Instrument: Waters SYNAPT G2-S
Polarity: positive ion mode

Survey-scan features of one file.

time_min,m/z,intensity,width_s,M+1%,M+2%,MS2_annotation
29.18,269.173,2.6e3,5,-,-,
29.18,319.197,1.6e3,4,-,-,
29.18,196.134,1.2e3,4,-,-,
29.19,212.200,4.9e3,11,-,-,
29.19,307.188,1.1e3,26,-,-,
29.19,315.262,1.0e3,4,-,-,
29.20,153.091,2.0e3,9,-,-,
29.20,515.147,1.3e3,38,-,-,
29.22,219.174,5.2e3,5,18,-,
29.22,107.086,1.2e3,28,-,-,
29.22,290.174,1.2e3,4,-,-,
29.22,189.163,1.1e3,23,-,-,
29.24,310.200,2.2e4,7,17,-,
29.24,309.203,5.4e3,9,-,-,
29.24,187.148,3.7e3,9,20,-,C14H19+
29.24,270.278,2.1e3,11,29,-,
29.24,121.101,1.5e3,53,-,-,
29.24,135.117,1.4e3,58,-,-,
29.24,323.182,1.4e3,5,-,-,
29.24,81.070,1.2e3,16,-,-,
29.24,240.197,1.0e3,10,-,-,
29.25,165.055,4.2e3,6,-,-,
29.25,161.096,4.0e3,6,-,-,
29.25,277.178,3.4e3,9,-,-,
29.25,615.401,2.8e3,7,38,-,
29.25,191.179,1.6e3,8,-,-,
29.25,119.086,1.3e3,52,-,-,
29.25,223.169,1.2e3,23,-,-,
29.25,283.261,1.2e3,4,-,-,
29.25,205.158,1.1e3,9,-,-,
29.25,145.101,1.1e3,25,-,-,
29.27,219.137,2.6e3,8,-,-,
29.27,143.106,1.6e3,9,-,-,
29.27,295.189,1.0e3,13,-,-,
29.27,203.106,1.0e3,12,-,-,
29.27,159.117,1.0e3,49,-,-,
29.32,265.179,8.8e3,9,17,-,
29.32,171.138,5.0e3,11,-,-,
29.32,253.143,3.1e3,11,-,-,
29.32,211.169,2.3e3,9,-,-,
